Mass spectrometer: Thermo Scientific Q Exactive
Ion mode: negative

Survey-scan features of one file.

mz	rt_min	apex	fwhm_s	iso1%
293.117	4.05	3.7e5	4	-
219.176	4.05	3.3e5	25	-
291.137	4.05	3.1e5	3	-
203.056	4.05	2.9e5	8	-
307.132	4.05	2.6e5	4	-
183.103	4.05	2.5e5	5	-
267.065	4.05	2.5e5	5	-
279.118	4.05	2.1e5	2	-
155.108	4.05	2.0e5	6	-
840.533	4.06	1.5e6	7	52
87.009	4.06	1.2e6	8	-
143.071	4.06	8.1e5	13	-
97.066	4.06	7.7e5	6	-
333.112	4.06	7.1e5	5	19
334.252	4.06	6.0e5	5	-
203.093	4.06	5.9e5	5	-
279.101	4.06	5.7e5	4	-
865.580	4.06	5.6e5	5	67
125.061	4.06	4.5e5	6	-
265.085	4.06	3.6e5	4	-
136.077	4.06	3.5e5	5	-
337.107	4.06	3.2e5	5	-
171.103	4.06	1.1e6	7	-
269.080	4.06	3.9e5	5	-
739.512	4.06	2.5e5	5	-
127.077	4.07	3.3e5	6	-
816.576	4.07	6.5e5	7	52
145.014	4.07	4.4e5	14	-
315.097	4.07	3.3e5	4	-
843.538	4.07	2.6e5	6	-
251.038	4.07	2.0e5	3	-
313.100	4.08	7.9e5	4	-
159.066	4.08	6.1e5	5	-
117.056	4.08	1.9e5	17	-
71.014	4.09	1.2e6	13	-
792.533	4.10	1.2e6	9	52
134.895	4.10	1.0e6	14	-
136.892	4.10	3.2e5	14	-
426.186	4.10	2.9e5	16	-
820.567	4.11	2.5e5	9	-
181.062	4.12	2.7e5	11	-
121.041	4.12	2.3e5	12	-
141.017	4.29	1.1e6	55	-
106.041	4.36	2.2e5	6	-
171.004	4.36	2.0e5	94	-
330.919	4.41	2.6e5	109	-
339.200	4.42	2.1e5	106	-
332.059	4.47	2.7e5	30	-
106.041	4.72	4.1e5	2	-
106.041	4.75	4.3e5	1	-
83.025	4.75	2.0e5	1	-
106.041	4.85	2.9e5	3	-
106.041	5.02	1.9e5	3	-
198.954	5.09	4.0e5	161	-
106.041	5.19	4.6e5	1	-
106.041	5.24	3.8e5	2	-
106.041	5.35	3.3e5	2	-
514.285	5.64	4.0e5	37	-
106.041	5.74	2.4e5	5	-
127.077	5.85	2.3e5	46	-
106.041	5.89	3.5e5	2	-
885.550	5.89	3.8e5	45	-
515.327	5.92	3.7e5	7	-
98.949	6.11	4.9e5	76	-
840.004	6.21	3.6e5	64	-
787.001	6.28	1.9e5	11	-
427.654	6.32	5.2e5	80	-
658.667	6.32	2.9e5	49	-
802.671	6.32	2.8e5	5	-
766.670	6.32	2.6e5	16	-
642.330	6.34	2.3e5	26	-
695.999	6.35	5.8e5	55	-
426.323	6.35	3.6e5	77	-
783.007	6.35	3.5e5	71	-
541.495	6.35	2.1e5	50	-
544.491	6.35	2.3e5	48	-
596.496	6.35	2.3e5	124	-
837.008	6.37	3.5e5	30	-
586.664	6.38	1.9e5	56	-
622.000	6.38	1.9e5	40	-
517.324	6.38	4.1e5	68	-
447.319	6.38	2.7e5	46	-
359.979	6.40	2.3e5	66	-
481.323	6.40	3.8e5	44	-
835.343	6.40	2.4e5	19	-
730.669	6.41	2.0e5	6	-
766.005	6.43	2.0e5	10	-
409.321	6.44	3.0e5	46	-
461.658	6.44	2.0e5	25	-
426.988	6.44	5.1e5	95	-
554.657	6.44	2.0e5	18	-
106.041	6.45	3.5e5	1	-
642.996	6.48	2.1e5	19	-
801.340	6.49	2.7e5	80	-
730.003	6.49	2.6e5	15	-
446.653	6.49	4.2e5	61	-
693.336	6.49	3.9e5	46	-
803.337	6.49	2.1e5	28	-
492.487	6.50	3.8e5	99	-
482.654	6.51	2.4e5	45	-
